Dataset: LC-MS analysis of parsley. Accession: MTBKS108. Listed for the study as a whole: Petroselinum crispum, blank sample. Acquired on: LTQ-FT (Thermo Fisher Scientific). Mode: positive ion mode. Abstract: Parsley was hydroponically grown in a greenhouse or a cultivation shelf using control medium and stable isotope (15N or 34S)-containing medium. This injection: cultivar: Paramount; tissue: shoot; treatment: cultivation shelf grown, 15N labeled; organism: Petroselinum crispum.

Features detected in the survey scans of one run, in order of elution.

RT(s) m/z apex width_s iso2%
3360 905.2700 2.0e6 21 16
3360 435.1284 3.1e5 23 -
3360 271.0810 2.8e5 23 -
3365 865.2439 4.1e5 10 -
3365 662.2436 3.1e5 26 -
3367 1175.3223 4.8e6 16 25
3367 1011.2757 2.2e6 16 20
3367 847.2283 2.1e6 16 12
3367 1192.3500 1.2e6 12 26
3367 721.1967 4.0e5 15 -
3379 1134.3075 2.2e6 39 -
3379 397.1024 4.4e5 36 -
3381 436.1234 7.3e5 36 -
3381 541.1335 4.4e5 30 -
3384 576.1705 4.0e6 41 8
3384 1183.2776 9.1e5 30 26
3384 604.2021 5.6e5 32 -
3384 1347.3296 4.0e5 27 -
3387 1117.2788 1.4e7 36 23
3387 559.1440 1.4e7 36 8
3387 395.0967 1.1e7 36 -
3387 1135.3105 1.5e6 36 12
3387 377.0862 3.1e5 36 -
3389 789.1858 6.6e6 32 12
3389 413.1075 4.4e6 38 -
3389 953.2347 3.7e6 36 -
3389 807.1972 1.9e6 32 11
3389 971.2484 2.2e5 30 -
3394 1144.2365 2.7e5 19 -
3396 597.1007 2.6e5 50 -
3399 865.1718 2.8e5 22 -
3403 654.0901 3.2e5 25 -
3403 1193.4014 2.1e5 14 -
3406 635.2639 9.6e5 18 -
3418 833.2488 1.6e6 24 13
3418 473.1435 7.7e5 24 5
3418 309.0965 2.1e5 24 -
3426 1191.2796 3.8e5 21 24
3430 651.1548 2.7e5 211 -
3454 835.2616 2.1e5 24 -
3463 617.1857 2.5e5 32 -
3476 309.0964 4.4e5 23 -
3476 490.1701 3.0e5 23 -
3476 473.1434 3.0e5 23 9
3478 305.1016 2.8e5 23 -
3490 735.2119 2.0e6 19 10
3490 667.2903 1.5e6 24 9
3495 559.1440 4.9e5 35 -
3495 666.2922 2.1e5 20 -
3501 859.2626 2.4e5 20 13
3517 617.1857 3.1e5 29 9
3525 801.2223 3.4e5 19 -
3536 735.2120 3.0e5 23 -
3544 647.2637 4.1e5 25 -
3544 648.2761 2.8e5 19 -
3548 649.2794 2.0e6 19 8
3555 559.1440 1.2e6 33 7
3555 395.0966 2.5e5 33 -
3559 576.1705 2.4e5 33 -
3607 687.2352 2.8e5 32 16
3607 665.2725 2.7e5 27 -
3611 649.2797 1.6e7 23 9
3611 648.2826 2.0e6 23 -
3611 617.2541 6.6e5 19 7
3611 1297.5567 5.4e5 19 -
3611 694.3368 2.6e5 23 -
3611 703.1975 2.2e5 23 12
3622 633.2485 3.0e5 24 7
3664 935.3523 4.3e5 23 16
3753 1125.0827 4.5e5 87 -
3753 1124.8352 3.2e5 84 -
3758 1125.8270 2.6e5 80 -
3876 317.2812 1.0e6 14 -
3905 649.3414 7.1e5 17 8
3905 666.3685 3.1e5 17 -
3919 647.2633 1.6e6 22 -
3919 663.2584 3.8e5 26 11
3942 343.2950 2.6e5 27 -
3997 187.0387 3.7e5 32 -
4005 319.2967 4.8e5 17 -
4066 217.0492 6.1e5 28 -
4156 1348.3676 8.0e5 26 -
4160 1348.6680 8.6e5 24 -
4160 1348.9820 7.3e5 26 -
4244 1104.0313 2.3e5 23 -
4252 587.2423 3.5e5 20 -
4275 247.0597 1.2e6 28 -
4275 258.0393 2.8e5 28 -
4289 243.0523 3.6e5 30 -
4292 217.0492 2.9e6 30 -
4292 202.0258 3.8e5 30 -
4292 258.0757 3.4e5 30 -
4301 677.3725 2.8e6 20 10
4301 694.3986 8.4e5 20 -
4301 659.3626 7.4e5 20 9
4301 353.2679 3.4e5 20 -
4301 497.3098 2.9e5 20 -
4301 515.3203 2.8e5 20 -
4343 387.1797 8.6e5 22 4
4343 811.3073 5.9e5 26 20
4343 790.3782 5.9e5 20 15
4343 425.1355 4.4e5 29 9
4343 404.2061 3.9e5 26 -
4371 504.3156 6.2e5 17 5
4374 469.2787 1.3e6 20 7
4374 487.2890 1.2e6 20 6
4374 325.2367 6.8e5 20 -
4374 973.5703 4.0e5 17 -
4374 990.5972 2.9e5 17 -
4374 525.2445 2.7e5 30 -
4374 995.5514 2.3e5 17 -
4377 509.2710 2.3e5 33 -
4384 677.3724 2.8e5 19 -
4390 253.0854 1.8e7 27 2
4390 505.1633 9.4e5 19 -
4390 614.3577 2.4e5 36 -
4399 599.4076 2.4e6 26 10
4431 615.4030 2.5e5 32 9
4439 261.1742 5.1e5 22 -
4490 477.2734 3.4e5 24 -
4507 317.1016 2.8e5 25 -
4516 287.0909 6.1e6 28 2
4516 735.1896 4.5e5 20 -
4516 600.1342 3.4e5 20 -
4516 592.1478 3.3e5 25 -
4516 203.0336 3.2e5 28 -
4516 477.6055 3.1e5 20 -
4531 746.2790 2.8e5 20 13
4531 535.1961 2.6e5 25 -
4555 519.3199 2.7e5 24 -
4559 679.3886 8.9e5 19 -
4559 696.4152 2.9e5 19 10
4559 661.3778 2.3e5 19 -
4572 221.1663 1.5e6 28 -
4618 489.2840 2.7e5 30 5
4636 519.3203 8.3e5 27 5
4650 275.1899 6.4e5 25 -
4674 1114.5329 7.7e5 22 -
4674 1114.2810 5.4e5 22 -
4674 1114.0322 2.6e5 22 -
4679 1485.9259 6.1e5 23 -
4695 479.2893 1.8e6 22 5
4700 341.2108 2.3e5 22 -
4704 599.4083 1.5e6 22 10
4744 672.4155 6.4e5 24 -
4747 655.3889 2.0e6 24 8
4747 637.3788 5.3e5 24 9
4747 493.3367 2.8e5 24 -
4747 331.2838 2.2e5 24 -
4778 479.2893 2.3e6 26 5
4796 599.4080 3.1e5 23 10
4805 235.1820 9.3e5 26 -
4841 497.3101 2.8e5 20 -
4856 655.3893 2.6e5 24 8
4894 521.3360 4.3e6 29 5
4918 583.4138 2.5e6 19 9
4918 517.1848 2.5e5 19 -
4958 903.4568 4.2e5 29 21
4958 455.2399 3.5e5 34 -
4958 450.2845 2.9e5 29 -
4962 433.2578 1.9e6 29 4
4962 471.2139 3.5e5 38 9
4962 251.2003 2.4e5 29 -
4966 355.2265 5.7e5 25 -
4966 373.2369 5.6e5 25 -
4986 521.3360 5.5e6 31 6
4991 1041.6653 4.0e5 21 19
5009 433.2579 2.6e5 28 -
5013 471.2142 2.8e5 24 8
5023 455.2894 2.3e6 25 4
5054 343.2263 2.1e5 27 -
5154 249.1977 4.3e5 26 -
5221 203.0336 7.2e5 31 -
5221 271.0962 6.8e5 31 -
5221 244.0602 2.4e5 31 -
5334 679.3445 2.1e5 28 16
5368 497.3362 4.0e6 48 5
5368 993.6655 4.2e5 38 14
5368 825.3676 3.8e5 27 16
5413 523.3521 2.8e5 42 -
5456 437.3733 2.7e5 24 -
5499 583.4142 2.8e5 22 11
5503 618.4272 9.2e5 29 10
5503 601.4243 4.1e5 22 10
5594 523.3523 4.1e5 62 6
5638 617.4197 3.6e5 44 -
5638 635.4298 2.5e5 48 9
5638 601.4238 2.5e5 30 -
5643 618.4265 1.0e6 30 10
5643 583.4139 2.7e5 26 -
5684 645.3999 4.9e5 37 10
5687 698.4467 1.5e6 46 11
5687 719.3760 9.2e5 49 16
5687 663.4096 7.8e5 37 11
5690 703.4022 4.7e5 44 8
5690 501.3575 3.1e5 41 6
5725 393.2034 5.7e5 26 4
5725 353.2108 4.5e5 26 -
5725 731.3761 2.4e5 22 16
5729 371.2212 3.1e5 26 -
